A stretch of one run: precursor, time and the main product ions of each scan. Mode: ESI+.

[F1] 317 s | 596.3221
m/z	Abund (%)
117.088	67
128.955	80
175.132	59
193.117	71
211.757	70
223.123	73
295.180	61
339.140	61
344.948	65
351.130	65
397.357	100
415.232	64
472.682	64
483.811	97
553.496	67
571.185	68
583.330	67
594.357	85

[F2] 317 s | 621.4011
m/z	Abund (%)
95.045	81
130.876	83
187.057	95
209.078	74
351.112	64
374.410	64
404.258	100
460.059	60
505.513	64
534.636	95
551.293	71
560.279	57
560.505	86
567.263	71
583.201	86
602.336	85
619.332	83
619.382	67

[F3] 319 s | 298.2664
m/z	Abund (%)
107.002	8
117.915	10
142.948	7
149.139	10
157.108	11
158.934	10
168.052	8
191.110	11
235.197	11
254.972	8
261.183	7
263.238	9
264.233	11
265.941	7
280.265	100
281.272	22
282.276	8
296.263	10

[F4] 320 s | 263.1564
m/z	Abund (%)
116.055	100
133.973	87
213.002	67
223.099	63
227.284	10
261.125	83
261.326	35

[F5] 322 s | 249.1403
m/z	Abund (%)
97.038	52
122.907	71
128.989	53
135.056	92
136.059	74
142.898	71
147.077	50
169.124	58
208.943	55
215.148	60
215.931	100
234.810	58
246.142	24
246.179	11
246.729	47
247.064	84

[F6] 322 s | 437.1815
m/z	Abund (%)
111.040	65
143.058	85
218.038	68
260.846	54
279.121	57
301.070	52
323.881	75
345.399	49
351.022	63
369.252	55
370.193	54
375.011	66
391.081	71
391.278	49
407.260	57
415.219	74
435.236	100
435.273	78

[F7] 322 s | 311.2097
m/z	Abund (%)
109.106	84
128.064	100
129.072	47
141.972	92
197.113	67
199.130	53
235.005	65
240.995	86
249.142	76
277.216	67
283.906	55
286.936	80
291.198	82
293.173	65
296.265	41
309.142	69
309.207	80

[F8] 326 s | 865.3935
m/z	Abund (%)
142.941	25
178.054	9
185.137	15
199.979	10
296.326	11
300.849	11
310.862	10
311.128	100
312.132	24
313.129	9
327.109	11
444.882	11
522.396	9
599.265	89
600.264	51
601.273	13
625.387	9
848.855	12

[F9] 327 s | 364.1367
m/z	Abund (%)
136.923	100
154.930	15
172.942	36
223.140	41
231.939	44
252.863	48
260.143	49
268.126	46
278.161	34
282.282	40
299.159	39
305.108	74
323.115	36
324.122	58
341.126	58
342.125	46
344.294	17
359.133	55

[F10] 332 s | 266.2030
m/z	Abund (%)
121.100	100
128.003	70
137.029	26
149.129	45
151.117	38
152.072	83
170.987	21
173.133	77
191.190	60
193.162	55
201.762	45
231.173	64
249.142	94

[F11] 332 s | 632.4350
m/z	Abund (%)
135.982	13
149.093	13
237.185	15
256.870	16
263.286	17
286.741	13
302.183	17
323.112	13
353.353	13
366.296	100
367.295	27
369.237	13
552.121	15
579.003	13
593.251	37
593.353	15
594.323	13
611.269	26

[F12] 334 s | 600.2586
m/z	Abund (%)
106.039	31
131.088	29
142.941	100
160.953	34
310.790	36
311.129	85
312.129	47
326.020	26
335.197	32
401.119	32
443.255	34
469.404	37
477.306	38
540.908	37
554.302	32
591.976	35
597.349	28
600.266	100

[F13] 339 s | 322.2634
m/z	Abund (%)
139.110	58
143.150	72
193.242	50
250.076	63
263.153	62
265.172	80
267.204	35
271.139	53
278.184	60
305.112	100
305.214	60
306.202	58
319.295	30
320.234	67

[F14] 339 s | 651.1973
m/z	Abund (%)
159.127	19
196.845	16
213.979	15
260.798	16
310.045	18
322.264	17
332.992	15
335.955	16
337.104	100
338.102	25
338.949	15
339.209	18
350.273	18
351.317	15
367.306	15
419.220	19
581.817	15
599.301	21

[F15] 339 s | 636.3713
m/z	Abund (%)
158.969	35
179.982	47
241.143	43
265.801	44
300.283	37
322.269	37
337.107	100
338.108	36
339.206	40
355.293	36
385.278	37
430.935	43
457.288	53
564.309	40
594.245	42
595.235	37
611.258	50
619.409	36

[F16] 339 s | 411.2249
m/z	Abund (%)
95.086	36
201.976	94
219.059	53
225.191	100
267.113	81
274.265	55
311.135	79
313.137	43
346.147	77
349.160	74
368.797	51
371.243	96
391.117	36
391.278	60
406.430	38
408.905	32
409.118	66
409.299	60

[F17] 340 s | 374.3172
m/z	Abund (%)
249.240	13
255.234	100
256.233	14
265.217	8
269.271	14
280.286	13
281.163	9
294.227	10
305.210	13
311.213	11
336.217	14
338.319	11
342.222	9
354.301	12
367.666	10
371.333	18
372.233	13
372.316	10

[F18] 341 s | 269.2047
m/z	Abund (%)
142.934	84
149.095	50
162.080	9
192.184	100
206.190	67
209.190	30
211.207	58
221.194	77
253.217	64
258.157	77
267.155	45
267.194	69

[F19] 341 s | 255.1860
m/z	Abund (%)
82.025	33
95.084	85
109.108	65
124.124	100
135.120	80
157.011	78
198.126	89
209.193	31
217.088	67
217.190	83
218.198	65
223.757	91
235.206	78
237.175	74
253.104	67

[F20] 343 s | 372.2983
m/z	Abund (%)
123.082	55
129.078	49
148.113	43
187.068	43
201.977	42
219.175	40
231.055	45
232.947	42
235.045	47
237.765	48
255.230	100
256.239	46
263.121	39
267.804	38
299.243	49
309.962	37
351.194	57
369.229	39

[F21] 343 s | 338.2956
m/z	Abund (%)
115.048	94
127.832	61
148.937	87
162.928	45
164.074	40
217.052	100
234.139	68
251.198	35
275.192	53
279.032	47
279.201	71
283.096	60
299.170	68
302.242	65
313.018	31
317.179	79
322.272	56

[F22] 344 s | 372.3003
m/z	Abund (%)
121.100	50
140.076	76
144.105	61
147.034	52
171.897	55
202.056	52
233.157	52
241.134	54
247.130	53
255.229	100
284.695	54
313.247	85
329.208	55
339.312	52
351.198	51
353.237	64
359.670	62
366.691	54

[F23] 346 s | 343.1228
m/z	Abund (%)
149.957	32
164.061	84
191.104	82
263.192	70
277.183	66
281.247	64
298.967	68
299.156	84
300.166	78
301.163	78
306.276	100
320.677	30
337.138	56
341.118	76
341.229	94
341.284	52

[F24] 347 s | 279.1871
m/z	Abund (%)
150.997	43
154.121	71
198.959	59
205.257	51
237.145	59
239.145	78
249.224	38
261.194	51
277.174	100

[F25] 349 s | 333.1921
m/z	Abund (%)
158.010	75
227.049	23
229.132	87
235.157	58
243.734	54
268.775	100
271.155	69
275.169	100
278.025	52
287.172	63
300.745	100
315.187	60
331.204	90
331.313	81
331.363	25

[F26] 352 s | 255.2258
m/z	Abund (%)
110.106	48
135.116	43
139.110	52
143.101	56
144.983	51
162.972	69
163.152	41
165.131	67
185.086	31
187.081	45
199.141	20
235.211	95
237.182	55
238.137	100

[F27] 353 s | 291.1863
m/z	Abund (%)
207.969	71
221.147	98
224.010	18
229.111	76
231.173	100
237.044	98
243.116	38
275.202	78
289.186	80

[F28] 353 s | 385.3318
m/z	Abund (%)
102.965	52
109.102	75
132.070	76
192.115	71
225.218	81
241.147	71
263.871	65
272.173	62
296.296	59
315.183	54
322.304	67
327.246	73
330.256	60
347.155	76
366.317	54
383.176	62
383.211	100
383.273	60

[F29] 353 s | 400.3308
m/z	Abund (%)
102.971	18
134.102	16
151.090	16
221.230	21
251.129	18
255.090	16
264.120	15
281.248	31
322.300	19
323.194	16
337.134	15
339.254	15
356.157	16
357.148	100
358.146	30
381.292	16
382.206	22
398.322	53

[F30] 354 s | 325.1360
m/z	Abund (%)
123.077	50
141.096	86
142.943	66
185.021	70
213.801	24
264.158	100
283.883	84
289.122	52
307.154	74
307.241	88
323.302	26

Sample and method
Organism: Homo sapiens
MS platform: maXis
Preparation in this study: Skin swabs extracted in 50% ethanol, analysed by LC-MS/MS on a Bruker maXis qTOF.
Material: facial skin swab
Time: day 1
Data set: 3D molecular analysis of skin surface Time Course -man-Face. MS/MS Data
